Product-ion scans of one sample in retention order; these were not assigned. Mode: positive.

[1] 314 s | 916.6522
339.2689(0.07),
340.2714(0.02),
414.2982(1.00),
415.3021(0.27),
416.3035(0.04),
432.3087(0.25),
433.3141(0.07),
450.3219(0.16),
451.3247(0.05),
472.3004(0.10)

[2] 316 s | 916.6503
321.2610(0.04),
339.2663(0.08),
412.2797(0.22),
413.2891(0.04),
414.2986(1.00),
415.2468(0.04),
415.3082(0.28),
416.3084(0.06),
430.2946(0.10),
431.2921(0.04),
432.3076(0.34),
433.3152(0.08),
448.3013(0.04),
450.2540(0.05),
450.3152(0.23),
451.3245(0.07),
466.3127(0.05),
470.3000(0.04),
472.3054(0.81),
530.3106(0.04),
530.3508(0.05),
531.3555(0.04)

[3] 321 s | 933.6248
321.2499(0.03),
339.2643(0.07),
340.2709(0.02),
414.1941(0.04),
414.2990(1.00),
415.3009(0.30),
416.3022(0.04),
432.3089(0.18),
433.3132(0.06),
450.3183(0.12),
451.3120(0.03),
466.2975(0.12),
467.2952(0.04),
488.2845(0.02),
488.3055(0.02)

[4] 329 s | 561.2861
109.0658(0.03),
141.0189(0.04),
142.9391(0.53),
148.0059(0.03),
160.9504(0.04),
161.1336(0.06),
163.1470(0.02),
215.1845(0.02),
221.1895(0.02),
275.2364(0.02),
365.3317(0.02),
385.3436(0.04),
441.3253(0.06),
442.3429(0.03),
459.3497(0.03),
463.2762(0.02),
504.2625(0.02),
522.2654(0.03),
526.2719(0.03),
540.2494(0.02),
541.2222(0.02),
561.2847(1.00)

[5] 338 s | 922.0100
165.0839(0.02),
179.1019(0.02),
262.1266(0.02),
286.2122(0.02),
414.3033(0.03),
421.2121(0.02),
421.2438(0.03),
471.3065(0.02),
472.3040(0.12),
473.2940(0.04),
488.2723(0.02),
508.2735(0.02),
517.3570(0.02),
526.2352(0.02),
528.2731(0.03),
544.2874(0.02),
731.3337(0.02),
789.9836(0.04),
922.0054(1.00)

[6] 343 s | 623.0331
125.9930(0.03),
269.9395(0.04),
287.9504(0.06),
289.9431(0.06),
290.9303(0.03),
331.9514(0.13),
349.9649(0.03),
351.9559(0.05),
373.9628(0.05),
393.9706(0.22),
395.9612(0.03),
413.9791(0.13),
415.9739(0.15),
455.9838(0.18),
457.9852(0.05),
475.9915(0.20),
477.9870(0.35),
478.9909(0.04),
540.0054(0.85),
541.0097(0.13),
558.0171(0.31),
623.0336(1.00)

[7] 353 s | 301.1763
97.0667(0.05),
105.0670(0.04),
130.0748(0.05),
134.0545(0.05),
135.0034(0.05),
136.9726(0.05),
161.0851(0.05),
204.1755(0.06),
259.1709(0.05),
271.1646(1.00),
272.1507(0.16),
272.1753(0.12),
273.1593(0.04),
289.1806(0.04),
301.1724(0.21)

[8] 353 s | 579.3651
271.1653(0.62),
272.1693(0.10),
301.1758(1.00),
302.1810(0.20),
303.1820(0.03),
319.1878(0.13),
320.1933(0.03)

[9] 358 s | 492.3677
118.0867(0.20),
135.1188(0.19),
147.1169(0.19),
149.1313(0.16),
158.0825(0.14),
184.0735(0.37),
199.1488(0.13),
200.1313(0.14),
201.1646(0.20),
203.1449(0.19),
211.1482(0.26),
213.1622(0.16),
215.1810(0.39),
225.1614(0.15),
229.1600(0.28),
229.1949(0.21),
321.2563(0.63),
322.2658(0.20),
339.2682(1.00),
340.2704(0.26),
414.3021(0.49),
456.3496(0.44)

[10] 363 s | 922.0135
104.1120(0.08),
146.9798(0.04),
184.0781(0.04),
383.1492(0.03),
421.2003(0.03),
427.7328(0.03),
472.2993(0.06),
473.3266(0.03),
483.1218(0.03),
485.2664(0.03),
486.2663(0.03),
522.3595(0.05),
544.2880(0.04),
544.3444(0.08),
608.1515(0.03),
643.9404(0.03),
790.0495(0.03),
799.6261(0.03),
830.2256(0.03),
922.0172(1.00)

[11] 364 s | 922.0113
104.1065(0.14),
158.8951(0.03),
421.2610(0.04),
472.2915(0.03),
485.2363(0.03),
521.1707(0.03),
522.3487(0.04),
544.2740(0.03),
544.3272(0.06),
577.5220(0.03),
625.5099(0.03),
644.9866(0.03),
669.1118(0.03),
686.8575(0.04),
789.9332(0.03),
789.9880(0.03),
922.0114(1.00)

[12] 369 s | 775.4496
146.9786(0.06),
184.0741(0.38),
185.0673(0.03),
186.0795(0.02),
203.0450(0.03),
221.0526(0.05),
277.1201(0.04),
321.1465(0.20),
322.1394(0.03),
377.1311(0.04),
377.2045(0.52),
378.2001(0.07),
421.2277(1.00),
422.2335(0.27),
423.2406(0.07)

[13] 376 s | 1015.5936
199.0727(0.11),
299.1642(0.04),
399.2219(0.04),
399.2527(0.07),
400.2491(0.04),
418.2245(0.38),
418.6965(0.06),
418.7261(0.17),
421.2321(1.00),
422.1751(0.04),
422.2426(0.13),
423.2383(0.04),
535.1608(0.03),
617.3458(0.20),
617.8455(0.12),
618.3221(0.03),
619.1615(0.03),
635.2609(0.07),
735.3491(0.75),
736.3519(0.28),
737.3806(0.07),
739.3572(0.03)

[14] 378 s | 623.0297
184.0719(0.06),
269.9350(0.10),
287.9494(0.06),
289.9472(0.08),
291.9362(0.07),
331.9519(0.11),
333.9524(0.06),
351.9586(0.12),
373.9627(0.06),
393.9670(0.27),
395.9588(0.06),
413.9747(0.14),
415.9734(0.16),
455.9875(0.26),
457.9820(0.08),
475.9866(0.21),
477.9906(0.48),
478.9924(0.06),
540.0053(1.00),
541.0046(0.10),
558.0170(0.30),
623.0276(0.97)

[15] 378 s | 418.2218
141.0872(0.03),
146.9809(0.45),
164.9915(0.02),
203.0440(0.15),
221.0545(0.35),
321.1408(1.00)

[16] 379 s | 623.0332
125.9927(0.05),
287.9506(0.05),
289.9427(0.07),
329.9612(0.06),
331.9514(0.12),
333.9483(0.06),
351.9593(0.13),
352.9442(0.05),
393.9678(0.20),
413.9765(0.13),
415.9729(0.14),
421.2350(0.07),
455.9876(0.21),
457.9785(0.09),
475.9878(0.23),
477.9897(0.44),
478.9966(0.06),
540.0061(1.00),
541.0050(0.11),
542.0093(0.04),
558.0138(0.30),
623.0326(0.93)

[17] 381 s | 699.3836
146.9809(0.06),
184.0715(0.04),
203.0450(0.03),
221.0542(0.04),
321.1428(0.18),
322.1475(0.03),
421.2310(1.00),
422.2337(0.19),
423.2343(0.04)

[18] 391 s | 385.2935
95.0800(0.06),
145.0866(0.05),
166.9807(0.06),
175.1490(0.08),
183.1143(0.05),
184.0822(0.06),
191.1076(0.05),
199.0796(0.05),
215.1841(0.06),
236.1308(0.06),
255.1869(0.05),
263.0605(0.05),
289.1777(0.05),
299.0572(0.07),
301.1391(0.07),
313.1451(0.05),
326.2793(0.05),
327.0837(0.09),
355.0604(0.06),
383.2165(0.06),
385.2941(1.00)

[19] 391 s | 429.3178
95.0883(0.08),
110.0673(0.05),
143.0132(0.04),
143.0824(0.04),
201.1598(0.06),
215.1828(0.05),
216.9609(0.04),
232.9469(0.04),
236.9123(0.04),
321.2495(0.05),
380.1023(0.04),
423.2321(0.04),
429.3215(1.00)

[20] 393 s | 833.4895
146.9835(0.14),
184.0739(0.61),
185.0779(0.07),
203.0371(0.06),
221.0543(0.07),
321.1371(0.19),
322.1378(0.02),
335.1558(0.06),
421.2344(1.00),
422.2402(0.26),
423.2411(0.05),
435.0932(0.03),
435.1358(0.05),
435.2451(0.87),
436.2066(0.05),
436.2520(0.20),
437.2140(0.03),
437.2410(0.03),
649.5085(0.05)

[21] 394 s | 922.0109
184.0679(0.05),
193.1535(0.02),
299.1723(0.02),
301.1340(0.09),
324.9877(0.04),
421.2307(0.11),
463.2801(0.02),
504.2849(0.03),
677.9866(0.02),
725.4883(0.03),
782.5719(0.04),
790.0280(0.03),
808.5989(0.04),
922.0212(1.00)

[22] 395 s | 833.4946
146.9828(0.08),
184.0222(0.04),
184.0734(1.00),
185.0756(0.05),
186.0805(0.03),
207.0123(0.03),
207.9886(0.03),
241.1064(0.03),
294.9403(0.04),
321.1358(0.09),
421.2328(0.45),
422.1825(0.04),
422.2390(0.07),
435.2455(0.21),
436.2664(0.05),
437.1998(0.10),
478.3319(0.04),
504.3475(0.05),
599.5036(0.04),
649.5228(0.08),
651.5238(0.04),
795.5126(0.03)

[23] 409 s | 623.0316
165.0896(0.10),
289.9423(0.13),
290.9320(0.07),
291.9365(0.06),
331.9530(0.15),
333.9429(0.07),
351.9621(0.10),
352.9487(0.06),
393.9685(0.21),
395.9650(0.07),
413.9770(0.21),
415.9736(0.14),
455.9870(0.22),
457.9875(0.07),
475.9932(0.22),
477.9878(0.32),
539.8975(0.08),
540.0070(1.00),
540.9993(0.12),
558.0206(0.34),
559.0142(0.05),
623.0320(0.94)

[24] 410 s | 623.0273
165.0912(0.38),
287.9454(0.06),
289.9368(0.07),
329.9620(0.07),
331.9487(0.10),
351.9608(0.09),
353.9597(0.06),
393.9729(0.31),
413.9753(0.16),
415.9718(0.17),
455.9821(0.22),
457.9887(0.07),
475.9927(0.23),
477.9876(0.41),
478.9787(0.06),
540.0087(1.00),
541.0145(0.13),
558.0161(0.36),
619.4418(0.11),
620.4426(0.10),
621.4515(0.06),
623.0287(0.88)

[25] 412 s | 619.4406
165.0909(0.21),
269.9350(0.05),
274.9380(0.05),
289.9442(0.05),
290.9251(0.05),
329.9603(0.05),
331.9594(0.10),
351.9635(0.05),
373.9589(0.05),
391.9710(0.05),
393.9711(0.23),
413.9851(0.17),
415.9785(0.12),
455.9832(0.22),
457.9873(0.05),
475.9886(0.19),
477.9862(0.36),
539.8854(0.05),
540.0049(1.00),
541.0016(0.08),
558.0198(0.31),
619.4370(0.86)

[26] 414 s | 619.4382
125.9907(0.08),
248.9833(0.06),
274.9323(0.06),
287.9432(0.05),
289.9376(0.07),
290.9278(0.09),
292.9249(0.05),
331.9531(0.17),
351.9407(0.10),
391.9719(0.05),
393.9670(0.27),
411.9878(0.06),
413.9765(0.20),
415.9704(0.12),
455.9872(0.24),
457.9772(0.07),
475.9918(0.24),
477.9874(0.30),
540.0084(1.00),
541.0084(0.09),
558.0229(0.38),
619.4365(0.13)

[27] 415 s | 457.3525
105.0727(0.08),
107.0895(0.07),
131.0863(0.10),
135.1184(0.08),
147.1190(0.09),
149.1282(0.10),
159.1165(0.09),
185.1230(0.08),
187.1503(0.08),
213.1621(0.07),
234.1861(0.30),
235.1906(0.12),
239.1855(0.07),
273.2576(0.08),
281.2273(0.10),
282.2348(0.08),
299.2397(0.20),
300.2278(0.06),
393.3420(0.14),
411.3612(0.11),
412.3803(0.07),
457.3498(1.00)

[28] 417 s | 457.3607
109.0973(0.55),
122.1017(0.38),
145.0970(0.56),
159.0984(0.37),
161.1145(0.46),
177.0158(0.35),
179.1267(0.38),
185.1371(0.55),
195.0335(0.51),
202.0420(0.35),
202.1601(0.49),
234.1971(0.52),
235.1930(0.84),
251.1881(0.35),
253.1230(0.41),
259.2472(0.49),
281.2139(0.51),
299.2384(1.00),
337.2049(0.44),
397.3469(0.36),
411.3057(0.37),
447.2959(0.36)

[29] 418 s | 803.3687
124.9993(0.02),
146.9821(0.09),
184.0732(0.47),
185.0751(0.04),
203.0435(0.02),
321.1447(0.18),
421.2302(1.00),
422.2366(0.10),
423.2314(0.04),
478.3180(0.02),
603.5211(0.03),
625.5312(0.02)

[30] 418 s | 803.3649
146.9818(0.14),
184.0738(0.44),
321.1426(0.21),
322.1539(0.02),
421.2310(1.00),
422.2347(0.19),
423.2480(0.03),
504.3459(0.02)

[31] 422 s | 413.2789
124.9996(0.13),
184.0737(0.10),
201.1658(0.10),
216.9783(0.07),
319.1943(0.10),
320.2017(0.07),
337.1491(0.07),
337.2024(1.00),
338.2094(0.19),
339.2243(0.08),
340.2319(0.09),
355.2185(0.13),
357.2236(0.12),
357.2779(0.08),
359.2239(0.09),
359.2516(0.16),
361.2138(0.08),
383.1837(0.07),
383.2673(0.50),
384.2346(0.15),
384.2747(0.15),
395.2897(0.12)

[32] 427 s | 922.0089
146.9854(0.51),
184.0762(0.73),
205.0384(0.19),
301.1370(0.31),
325.0056(0.21),
421.2230(0.55),
578.2645(0.19),
599.5187(0.19),
625.5052(0.65),
644.0355(0.23),
723.3668(0.21),
723.4592(0.23),
723.4999(0.34),
724.5057(0.24),
749.5017(0.40),
750.5109(0.25),
782.5812(0.45),
783.5736(0.62),
789.9934(0.26),
808.4566(0.19),
808.5928(1.00),
809.6044(0.39)

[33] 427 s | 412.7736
124.9964(0.07),
161.0475(0.06),
163.0151(0.17),
181.0228(0.08),
184.0738(0.22),
192.1499(0.06),
215.1896(0.08),
216.9866(0.12),
228.1873(0.07),
272.2569(0.06),
302.1455(0.06),
319.1913(0.21),
320.1728(0.12),
337.1064(0.07),
337.2039(1.00),
338.2081(0.24),
339.1757(0.07),
339.2184(0.09),
355.2090(0.11),
356.2169(0.09),
357.2318(0.09),
359.2418(0.08)

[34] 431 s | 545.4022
184.0710(0.06),
215.1257(0.02),
247.0633(0.02),
273.1502(0.02),
322.2010(0.02),
350.1772(0.03),
461.2795(0.03),
545.3995(1.00)

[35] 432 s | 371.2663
138.0885(0.05),
153.1003(0.10),
162.0916(0.27),
163.0976(0.12),
165.0755(0.05),
165.1059(0.16),
184.0744(0.03),
219.1686(0.04),
234.1871(0.60),
235.1866(0.06),
242.1157(0.04),
246.0866(0.03),
246.1848(0.08),
259.1398(0.07),
260.1380(0.04),
271.1367(0.03),
283.2504(0.05),
299.1735(0.03),
301.2168(0.03),
354.2434(0.08),
369.2970(0.67),
371.2681(1.00)

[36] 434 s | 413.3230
124.9974(0.03),
162.9902(0.02),
163.0171(0.05),
165.0031(0.02),
166.0593(0.02),
172.9570(0.02),
181.0220(0.02),
183.1149(0.02),
184.0746(0.05),
206.0960(0.01),
216.9717(0.02),
217.1100(0.01),
317.1795(0.01),
319.1989(0.04),
337.2020(0.18),
338.2094(0.06),
339.2254(0.05),
340.2304(0.02),
341.2436(0.02),
355.2185(0.04),
359.2454(0.03),
413.3229(1.00)

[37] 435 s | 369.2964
133.0990(0.07),
135.1164(0.34),
136.1236(0.05),
145.1005(0.06),
147.1202(0.05),
156.0919(0.04),
161.1014(0.08),
161.1303(0.23),
171.1210(0.07),
177.1251(0.06),
189.1271(0.70),
190.1252(0.08),
191.1378(0.05),
207.1487(0.05),
247.1663(0.05),
269.1395(0.05),
311.2003(0.64),
312.2016(0.16),
313.2170(0.07),
366.2056(0.05),
367.2446(0.05),
369.2921(1.00)

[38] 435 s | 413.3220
124.9953(0.02),
151.0751(0.02),
163.0178(0.03),
175.0210(0.02),
225.1484(0.02),
319.1989(0.05),
335.1550(0.02),
337.1405(0.04),
337.2043(0.14),
338.2025(0.05),
339.2096(0.04),
341.2353(0.06),
355.1310(0.02),
355.2162(0.05),
357.2331(0.03),
359.2300(0.05),
359.2586(0.04),
360.2141(0.03),
361.1775(0.02),
377.2633(0.02),
410.3639(0.02),
413.3223(1.00)

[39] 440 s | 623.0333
287.9471(0.08),
289.9424(0.06),
290.9285(0.08),
329.9570(0.06),
331.9572(0.13),
351.9624(0.10),
353.9539(0.06),
373.9578(0.07),
393.9704(0.23),
395.9661(0.07),
413.9817(0.19),
415.9747(0.13),
455.9785(0.21),
457.9743(0.10),
475.9853(0.26),
477.9873(0.47),
479.0072(0.08),
539.9108(0.09),
540.0042(0.93),
541.0102(0.14),
558.0215(0.36),
623.0355(1.00)

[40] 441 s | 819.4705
146.9828(0.08),
184.0738(0.86),
185.0361(0.02),
185.0799(0.11),
186.0743(0.02),
221.0139(0.02),
221.0568(0.03),
321.1421(0.17),
406.2482(0.04),
421.2307(1.00),
422.2317(0.15),
423.2490(0.05),
625.5129(0.02)

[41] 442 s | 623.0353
125.9905(0.05),
289.9473(0.06),
291.9277(0.04),
292.9273(0.06),
329.9528(0.06),
331.9544(0.17),
333.9463(0.05),
351.9644(0.10),
353.9570(0.07),
373.9616(0.05),
393.9722(0.19),
411.9827(0.04),
413.9792(0.15),
415.9778(0.14),
455.9823(0.17),
457.9839(0.06),
475.9918(0.27),
477.9865(0.33),
540.0067(1.00),
541.0117(0.10),
558.0128(0.33),
623.0347(0.87)

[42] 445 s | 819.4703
124.9982(0.02),
146.9829(0.05),
184.0733(0.72),
185.0735(0.09),
203.0414(0.02),
321.1439(0.17),
421.2309(1.00),
422.1599(0.03),
422.2291(0.17)

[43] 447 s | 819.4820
124.9983(0.03),
146.9819(0.10),
184.0727(0.74),
185.0753(0.09),
186.0716(0.02),
221.0553(0.03),
321.1456(0.08),
322.1477(0.04),
421.1271(0.03),
421.2322(1.00),
422.2343(0.18),
423.2019(0.02),
423.2378(0.02),
782.5859(0.02)

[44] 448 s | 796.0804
146.9804(0.17),
184.0727(1.00),
185.0773(0.05),
274.0846(0.03),
421.2247(0.03),
504.3497(0.04),
577.5164(0.03),
603.5329(0.04),
625.5082(0.05),
626.5235(0.02),
627.5328(0.03),
723.4839(0.06),
735.5036(0.03),
749.5021(0.08),
750.4998(0.05),
782.5770(0.10),
783.5562(0.04),
784.5399(0.03),
786.5984(0.08),
787.5787(0.02),
787.6127(0.04),
794.5474(0.04)

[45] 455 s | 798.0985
146.9829(0.17),
184.0732(1.00),
185.0754(0.04),
421.2355(0.02),
599.4922(0.03),
625.5241(0.06),
723.4583(0.04),
723.4985(0.03),
724.5079(0.03),
749.5095(0.08),
750.5126(0.03),
782.5628(0.09),
783.5699(0.03),
786.6014(0.06),
787.6096(0.05),
788.6180(0.02),
794.5560(0.02),
795.5920(0.02),
796.5798(0.02)

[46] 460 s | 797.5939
146.9803(0.15),
184.0733(1.00),
185.0775(0.03),
198.0875(0.02),
599.5094(0.03),
625.5121(0.05),
723.4874(0.04),
724.5040(0.02),
749.5211(0.09),
750.5162(0.04),
751.5155(0.03),
780.5527(0.02),
782.5593(0.09),
783.5750(0.08),
786.6002(0.09),
787.6113(0.04),
788.6065(0.03),
795.5499(0.03)

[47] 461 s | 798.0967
146.9818(0.17),
164.9934(0.02),
184.0731(1.00),
185.0786(0.09),
599.4896(0.05),
603.5293(0.02),
625.5164(0.08),
626.5092(0.03),
723.5060(0.05),
749.4919(0.06),
750.5021(0.03),
751.5021(0.02),
780.5090(0.02),
782.5692(0.10),
783.5308(0.02),
783.5684(0.02),
786.5704(0.06),
786.6025(0.07),
787.5969(0.04),
795.5555(0.02),
796.5806(0.04)

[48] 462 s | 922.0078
146.9782(0.15),
184.0718(0.17),
324.9990(0.05),
325.9954(0.09),
578.5460(0.08),
599.4603(0.10),
599.5109(0.12),
600.5156(0.06),
603.5266(0.07),
625.5076(0.10),
626.5323(0.06),
723.4988(0.10),
724.4568(0.07),
724.5175(0.07),
750.4965(0.06),
782.5560(0.17),
783.5311(0.05),
783.5677(0.10),
784.5601(0.08),
808.5876(0.22),
809.5917(0.09),
922.0129(1.00)

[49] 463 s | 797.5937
146.9818(0.16),
184.0735(1.00),
185.0755(0.05),
599.4974(0.04),
603.5381(0.03),
625.5087(0.06),
626.5229(0.03),
723.4908(0.02),
749.5083(0.06),
750.5208(0.04),
782.5754(0.10),
783.5572(0.04),
786.5912(0.06),
787.5995(0.05)

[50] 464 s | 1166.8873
146.9812(0.10),
184.0726(0.47),
604.5327(0.04),
625.4941(0.11),
625.5255(0.10),
723.5128(0.07),
749.4949(0.20),
750.5211(0.16),
751.5327(0.05),
760.5411(0.05),
760.6085(0.04),
761.5878(0.04),
780.5590(0.05),
782.5618(0.21),
783.5570(0.12),
784.5900(0.07),
786.5992(0.06),
808.5844(1.00),
809.5898(0.47),
810.4793(0.05),
810.5858(0.23),
811.6053(0.07)

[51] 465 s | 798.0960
146.9815(0.10),
184.0728(1.00),
185.0791(0.05),
198.0913(0.02),
599.5012(0.02),
603.5248(0.03),
625.5100(0.06),
723.4819(0.02),
749.5027(0.06),
750.5108(0.04),
780.5582(0.03),
782.5703(0.06),
783.5768(0.04),
786.6005(0.07),
787.6119(0.03),
796.5865(0.03)

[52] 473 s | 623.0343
287.9390(0.06),
289.9416(0.06),
291.9362(0.05),
311.9386(0.06),
331.9543(0.10),
351.9604(0.09),
353.9536(0.05),
393.9729(0.18),
394.9561(0.06),
413.9721(0.12),
415.9687(0.19),
455.9854(0.23),
457.9619(0.05),
457.9954(0.05),
475.9901(0.22),
477.9878(0.31),
478.9920(0.06),
493.9957(0.06),
540.0073(1.00),
540.9966(0.12),
558.0146(0.27),
623.0367(0.80)

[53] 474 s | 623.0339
289.9454(0.09),
329.9598(0.07),
331.9598(0.07),
333.9557(0.06),
351.9595(0.09),
352.9340(0.07),
353.9565(0.06),
393.9714(0.25),
413.9450(0.06),
413.9764(0.16),
415.9703(0.13),
455.9899(0.21),
457.9597(0.07),
457.9941(0.10),
475.9917(0.16),
476.9933(0.06),
477.9910(0.41),
478.9832(0.09),
540.0071(1.00),
541.0009(0.11),
558.0184(0.31),
623.0328(0.98)

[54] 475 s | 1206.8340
146.9821(0.12),
184.0704(0.08),
625.4454(0.03),
625.5176(0.13),
626.5058(0.06),
627.5287(0.04),
724.4738(0.03),
749.5025(0.19),
750.4595(0.03),
750.5140(0.11),
751.5101(0.06),
780.5420(0.03),
782.5623(0.07),
783.5781(0.04),
806.5717(0.04),
808.2788(0.03),
808.4409(0.10),
808.5801(1.00),
809.5844(0.65),
810.4963(0.03),
810.5906(0.21),
811.5685(0.05)

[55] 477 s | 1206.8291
146.9801(0.17),
184.0751(0.14),
186.0776(0.03),
198.0831(0.04),
599.5054(0.03),
625.5126(0.14),
626.3881(0.03),
626.5192(0.06),
723.4910(0.04),
749.5125(0.23),
750.5245(0.10),
751.5190(0.08),
782.5626(0.10),
783.5333(0.03),
784.5598(0.03),
806.5543(0.03),
808.4496(0.08),
808.5834(1.00),
809.5867(0.49),
810.6007(0.21),
811.5486(0.04),
811.5994(0.04)

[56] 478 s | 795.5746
146.9819(0.16),
184.0733(1.00),
185.0793(0.08),
599.5082(0.03),
604.5480(0.02),
625.5187(0.08),
626.5095(0.03),
723.5109(0.04),
724.4987(0.02),
735.4593(0.03),
737.5010(0.02),
749.5137(0.11),
750.5114(0.07),
782.5784(0.10),
783.5676(0.05),
784.5815(0.03),
786.5166(0.02),
786.6008(0.10),
787.6076(0.05),
788.5972(0.03)

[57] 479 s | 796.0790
146.9816(0.17),
184.0732(1.00),
185.0758(0.07),
599.4954(0.03),
603.5385(0.03),
611.4495(0.02),
613.4803(0.02),
625.5156(0.08),
626.5175(0.03),
655.5692(0.02),
723.4913(0.05),
735.4711(0.02),
737.4708(0.03),
749.5045(0.10),
750.5053(0.04),
782.5670(0.08),
783.5668(0.03),
786.6053(0.09),
787.5976(0.05),
794.5601(0.03)

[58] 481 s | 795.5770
146.9808(0.16),
184.0725(1.00),
185.0770(0.07),
599.5005(0.02),
603.5316(0.04),
611.4772(0.02),
613.4818(0.10),
614.4780(0.07),
625.5215(0.06),
626.5228(0.03),
723.4899(0.04),
724.4924(0.02),
735.4645(0.02),
737.4739(0.15),
738.4797(0.05),
749.5033(0.11),
750.5189(0.03),
780.5501(0.03),
782.5599(0.11),
783.5815(0.05),
786.6000(0.10),
787.6014(0.05)

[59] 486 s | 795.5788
146.9822(0.14),
184.0726(1.00),
185.0748(0.07),
186.0786(0.02),
599.4902(0.03),
603.5383(0.03),
613.4775(0.05),
614.4892(0.02),
625.5199(0.08),
626.5234(0.03),
723.4880(0.04),
737.4866(0.07),
738.4102(0.02),
738.4705(0.05),
749.5081(0.08),
750.5087(0.04),
782.5613(0.10),
783.5643(0.05),
786.5020(0.03),
786.6019(0.09),
787.5575(0.03),
787.6104(0.05)

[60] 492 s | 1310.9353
146.9812(0.05),
184.0756(0.03),
625.5007(0.04),
626.5191(0.03),
749.5130(0.15),
750.5141(0.08),
751.5256(0.05),
782.5696(0.02),
806.5552(0.03),
808.5824(1.00),
809.5811(0.56),
810.5952(0.20),
811.5920(0.05),
812.6064(0.03)

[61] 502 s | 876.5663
146.9815(1.00),
164.9954(0.10),
184.0673(0.13),
421.2239(0.06),
443.2492(0.06),
603.4493(0.05),
603.5212(0.17),
604.5341(0.06),
605.5465(0.08),
625.3260(0.05),
625.4276(0.06),
625.5137(0.56),
626.5159(0.20),
627.5201(0.07),
749.5084(0.60),
750.4426(0.06),
750.5112(0.25),
751.5330(0.16),
808.5814(0.90),
809.5870(0.48),
810.5917(0.18),
811.6162(0.06)

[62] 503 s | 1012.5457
146.9825(0.45),
184.0761(0.13),
377.2173(0.08),
603.5229(0.08),
625.4514(0.07),
625.4968(0.25),
626.3972(0.07),
626.4499(0.07),
626.5281(0.09),
749.4604(0.17),
749.5126(0.28),
750.5135(0.11),
751.4440(0.06),
782.5650(0.15),
808.4215(0.12),
808.5839(1.00),
809.4531(0.06),
809.5818(0.61),
810.5718(0.22),
811.5978(0.19),
850.6011(0.06),
876.5775(0.16)

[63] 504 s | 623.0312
274.9300(0.11),
287.9436(0.08),
289.9442(0.07),
329.9566(0.11),
331.9529(0.12),
333.9500(0.07),
351.9583(0.10),
373.9542(0.07),
393.9686(0.50),
395.9737(0.07),
413.9688(0.21),
415.9722(0.11),
455.9868(0.20),
457.9853(0.13),
475.9598(0.09),
475.9965(0.30),
476.9873(0.08),
477.9915(0.46),
540.0102(1.00),
541.0132(0.10),
558.0108(0.46),
623.0303(0.89)

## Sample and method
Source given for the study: animalia
Acquired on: maXis
Preparation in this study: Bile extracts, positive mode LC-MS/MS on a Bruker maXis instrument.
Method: positive mode LC-MS/MS, maXis
Material: bile
Study: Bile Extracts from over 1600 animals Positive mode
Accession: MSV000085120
